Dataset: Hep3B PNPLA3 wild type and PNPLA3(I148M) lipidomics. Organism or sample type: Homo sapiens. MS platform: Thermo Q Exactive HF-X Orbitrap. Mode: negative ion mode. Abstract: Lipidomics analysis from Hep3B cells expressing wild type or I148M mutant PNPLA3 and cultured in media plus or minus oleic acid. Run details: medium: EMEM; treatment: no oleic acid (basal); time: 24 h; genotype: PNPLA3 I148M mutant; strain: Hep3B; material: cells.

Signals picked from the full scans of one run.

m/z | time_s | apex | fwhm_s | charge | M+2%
869.678 | 918 | 1.2e5 | 20 | - | -
720.589 | 918 | 4.2e4 | 18 | - | -
885.635 | 919 | 1.3e5 | 23 | - | -
694.561 | 919 | 4.7e4 | 8 | - | -
820.584 | 920 | 3.2e5 | 7 | 1 | -
348.954 | 920 | 4.9e4 | 42 | - | -
1534.896 | 920 | 3.8e4 | 6 | 1 | -
872.638 | 922 | 9.9e4 | 22 | 1 | -
886.637 | 922 | 6.0e4 | 21 | - | -
875.687 | 922 | 5.5e4 | 14 | 1 | -
218.878 | 923 | 4.9e4 | 30 | - | -
1075.884 | 923 | 3.8e4 | 22 | - | -
757.622 | 924 | 3.8e4 | 21 | - | -
846.623 | 925 | 3.1e5 | 29 | 1 | -
763.604 | 925 | 1.2e5 | 65 | 1 | 33
820.607 | 925 | 1.1e5 | 16 | - | -
944.704 | 925 | 8.7e4 | 6 | 1 | -
860.590 | 925 | 7.3e4 | 30 | - | -
1132.772 | 925 | 6.8e4 | 5 | 1 | -
1255.772 | 925 | 6.0e4 | 6 | 1 | -
1314.753 | 925 | 5.1e4 | 5 | - | -
659.456 | 925 | 3.9e4 | 12 | - | -
953.620 | 925 | 3.7e4 | 19 | - | -
840.658 | 926 | 3.1e5 | 6 | 1 | 14
1246.765 | 926 | 1.6e5 | 6 | 1 | 29
846.564 | 926 | 1.3e5 | 7 | 1 | -
908.644 | 926 | 1.0e5 | 6 | 1 | -
1058.698 | 926 | 7.8e4 | 6 | 1 | -
1437.844 | 926 | 7.1e4 | 8 | 1 | 39
914.551 | 926 | 5.6e4 | 6 | 1 | -
869.610 | 926 | 5.2e4 | 20 | - | -
1369.857 | 927 | 3.4e5 | 8 | 1 | 36
808.587 | 927 | 3.0e5 | 7 | 1 | 22
1331.817 | 927 | 1.1e5 | 6 | 1 | 28
1044.857 | 927 | 5.0e4 | 23 | 1 | -
762.601 | 928 | 2.1e5 | 70 | - | -
681.579 | 928 | 1.9e5 | 7 | 1 | -
678.604 | 928 | 1.6e5 | 7 | 1 | -
654.560 | 928 | 1.6e5 | 7 | - | -
910.655 | 928 | 9.4e4 | 24 | - | -
816.612 | 928 | 8.1e4 | 30 | - | -
618.583 | 928 | 7.9e4 | 7 | 1 | -
868.605 | 929 | 9.7e4 | 13 | - | -
622.578 | 929 | 2.3e5 | 6 | 1 | -
690.566 | 929 | 1.9e5 | 7 | 1 | -
1182.774 | 929 | 1.1e5 | 9 | 1 | -
730.576 | 929 | 6.5e4 | 11 | 1 | -
848.626 | 929 | 6.5e4 | 21 | 1 | -
958.627 | 929 | 6.1e4 | 7 | 1 | 30
1465.333 | 929 | 4.5e4 | 6 | 1 | -
704.560 | 929 | 3.9e4 | 8 | - | -
750.588 | 929 | 3.8e4 | 6 | - | -
821.611 | 930 | 6.4e4 | 13 | - | -
1401.883 | 930 | 3.9e4 | 6 | 1 | -
628.544 | 931 | 2.8e5 | 6 | 1 | 37
655.563 | 931 | 2.7e5 | 6 | 1 | -
592.567 | 932 | 1.5e5 | 6 | 1 | -
752.550 | 932 | 6.9e4 | 7 | - | -
314.112 | 933 | 5.5e4 | 71 | - | -
227.982 | 933 | 4.4e4 | 21 | - | -
979.635 | 933 | 3.9e4 | 15 | - | -
300.096 | 934 | 1.4e5 | 37 | - | -
1192.794 | 935 | 9.9e4 | 6 | 1 | -
244.900 | 935 | 4.6e4 | 15 | - | -
228.905 | 936 | 2.6e5 | 42 | - | -
872.618 | 936 | 2.5e5 | 6 | 1 | 15
212.910 | 936 | 1.4e5 | 52 | - | -
1084.712 | 936 | 5.4e4 | 6 | 1 | -
827.599 | 936 | 5.4e4 | 9 | - | -
911.649 | 937 | 1.6e5 | 15 | 1 | -
1154.777 | 937 | 1.3e5 | 6 | 1 | -
227.092 | 937 | 5.8e4 | 11 | - | -
776.641 | 937 | 5.1e4 | 5 | - | -
769.624 | 938 | 1.7e5 | 7 | 1 | -
810.602 | 938 | 1.2e5 | 8 | - | -
1163.750 | 938 | 9.5e4 | 11 | 1 | -
828.657 | 938 | 6.1e4 | 5 | - | -
704.593 | 938 | 5.4e4 | 8 | - | -
790.598 | 938 | 5.3e4 | 18 | - | -
823.607 | 938 | 4.9e4 | 14 | - | -
302.832 | 938 | 4.5e4 | 15 | - | -
257.176 | 938 | 4.2e4 | 14 | - | -
297.059 | 938 | 3.8e4 | 34 | - | -
720.576 | 939 | 1.7e5 | 6 | 1 | 19
871.663 | 939 | 1.7e5 | 6 | 1 | -
893.648 | 939 | 1.2e5 | 25 | - | -
866.629 | 939 | 1.1e5 | 12 | 1 | -
696.615 | 939 | 1.1e5 | 11 | 1 | -
890.694 | 939 | 8.9e4 | 6 | 1 | -
703.589 | 939 | 6.8e4 | 13 | - | -
242.994 | 939 | 4.2e4 | 15 | - | -
681.612 | 939 | 3.9e4 | 22 | - | -
206.942 | 939 | 3.9e4 | 24 | - | -
764.603 | 940 | 1.8e5 | 10 | - | -
652.589 | 940 | 1.6e5 | 5 | 1 | -
731.622 | 940 | 1.4e5 | 68 | - | -
294.982 | 940 | 4.4e4 | 15 | - | -
372.901 | 940 | 4.0e4 | 14 | - | -
230.986 | 940 | 4.0e4 | 66 | - | -
808.666 | 941 | 3.2e5 | 6 | 1 | 18
847.648 | 941 | 1.4e5 | 16 | - | -
304.914 | 941 | 1.2e5 | 167 | - | -
647.466 | 941 | 1.2e5 | 141 | - | -
990.648 | 941 | 1.1e5 | 7 | 1 | -
214.399 | 941 | 1.0e5 | 11 | - | -
631.545 | 941 | 4.2e4 | 15 | - | -
761.640 | 941 | 1.6e5 | 10 | 1 | -
592.568 | 941 | 1.5e5 | 5 | - | -
754.577 | 941 | 7.3e4 | 8 | - | -
401.083 | 941 | 4.1e4 | 26 | - | -
525.490 | 941 | 3.9e4 | 16 | - | -
791.608 | 941 | 3.6e4 | 14 | - | -
777.635 | 942 | 2.1e5 | 55 | - | -
1123.608 | 942 | 1.0e5 | 12 | - | -
765.605 | 942 | 8.1e4 | 9 | - | -
780.592 | 942 | 7.9e4 | 9 | - | -
834.529 | 942 | 4.9e4 | 24 | - | -
1021.723 | 942 | 4.4e4 | 4 | - | -
693.652 | 943 | 1.6e5 | 12 | 1 | -
796.587 | 943 | 1.5e5 | 8 | - | -
1129.625 | 943 | 1.2e5 | 15 | - | -
928.672 | 943 | 8.1e4 | 16 | - | -
812.585 | 943 | 7.3e4 | 43 | - | -
748.618 | 943 | 6.2e4 | 14 | - | -
749.603 | 943 | 4.6e4 | 5 | - | -
1061.637 | 944 | 2.0e5 | 18 | 1 | 22
987.633 | 944 | 1.9e5 | 16 | - | -
792.613 | 944 | 1.6e5 | 25 | - | -
941.637 | 944 | 9.7e4 | 15 | - | -
915.629 | 944 | 7.8e4 | 27 | - | -
848.650 | 944 | 6.8e4 | 9 | 1 | -
1739.342 | 944 | 4.9e4 | 10 | - | -
650.517 | 944 | 4.7e4 | 47 | - | -
595.325 | 944 | 4.3e4 | 23 | - | -
1293.839 | 944 | 4.2e4 | 5 | - | -
983.621 | 944 | 3.8e4 | 4 | - | -
743.634 | 944 | 3.7e4 | 40 | - | -
265.148 | 944 | 3.7e4 | 9 | - | -
910.694 | 944 | 3.6e4 | 6 | - | -
1055.621 | 945 | 1.4e5 | 16 | 1 | -
1670.351 | 945 | 1.3e5 | 10 | 1 | 61
778.638 | 945 | 1.1e5 | 26 | 1 | -
1197.611 | 945 | 8.5e4 | 12 | - | -
972.658 | 945 | 7.0e4 | 7 | 1 | -
1051.826 | 945 | 5.3e4 | 9 | 1 | -
1124.612 | 945 | 5.0e4 | 14 | - | -
538.529 | 945 | 4.3e4 | 9 | - | -
841.626 | 945 | 4.1e4 | 5 | - | -
1259.585 | 945 | 3.7e4 | 9 | - | -
795.636 | 946 | 1.1e5 | 12 | - | -
983.841 | 946 | 9.1e4 | 8 | 1 | -
1191.595 | 946 | 7.1e4 | 12 | 1 | -
850.401 | 946 | 7.1e4 | 12 | - | -
857.209 | 946 | 6.4e4 | 5 | - | -
943.712 | 946 | 6.3e4 | 13 | 1 | -
229.108 | 946 | 3.6e4 | 21 | - | -
988.636 | 947 | 1.2e5 | 18 | 1 | -
702.588 | 947 | 8.9e4 | 14 | - | -
1130.629 | 947 | 6.2e4 | 15 | - | -
824.662 | 947 | 5.5e4 | 7 | - | -
908.562 | 947 | 4.9e4 | 6 | - | -
326.188 | 947 | 4.6e4 | 41 | - | -
977.678 | 947 | 3.9e4 | 7 | - | -
870.667 | 948 | 2.9e5 | 6 | - | -
1009.624 | 948 | 6.6e4 | 12 | 1 | -
611.562 | 948 | 4.8e4 | 50 | - | -
926.613 | 948 | 3.8e4 | 11 | - | -
840.574 | 949 | 1.6e5 | 8 | 1 | -
481.332 | 949 | 9.2e4 | 20 | - | -
909.690 | 949 | 7.7e4 | 17 | - | -
1129.746 | 949 | 6.6e4 | 5 | - | -
688.957 | 949 | 4.2e4 | 5 | - | -
297.243 | 949 | 3.9e4 | 48 | - | -
938.654 | 949 | 3.9e4 | 5 | - | -
243.123 | 949 | 3.7e4 | 9 | - | -
746.571 | 949 | 3.6e5 | 7 | 1 | -
1399.867 | 949 | 3.2e5 | 5 | 1 | 35
738.587 | 949 | 1.7e5 | 7 | 1 | -
691.567 | 949 | 1.3e5 | 8 | 1 | -
1234.764 | 949 | 1.3e5 | 7 | 1 | -
1353.861 | 949 | 1.3e5 | 5 | 1 | -
670.600 | 949 | 1.1e5 | 5 | - | -
581.527 | 949 | 1.1e5 | 14 | - | -
971.656 | 949 | 1.0e5 | 15 | - | -
473.282 | 949 | 9.5e4 | 19 | 1 | -
874.667 | 949 | 9.2e4 | 15 | 1 | -
648.469 | 949 | 6.9e4 | 101 | - | -
865.045 | 949 | 6.7e4 | 13 | - | -
248.953 | 949 | 5.3e4 | 6 | - | -
859.638 | 949 | 5.1e4 | 7 | - | -
685.589 | 949 | 5.0e4 | 9 | - | -
215.128 | 949 | 5.0e4 | 40 | - | -
214.419 | 949 | 4.6e4 | 16 | - | -
914.590 | 949 | 4.3e4 | 6 | - | -
462.322 | 949 | 4.2e4 | 23 | - | -
295.228 | 949 | 4.1e4 | 74 | - | -
720.588 | 949 | 3.6e4 | 15 | - | -
1409.888 | 950 | 9.6e4 | 6 | 1 | -
710.650 | 950 | 9.2e4 | 17 | - | -
779.566 | 950 | 7.6e4 | 12 | - | -
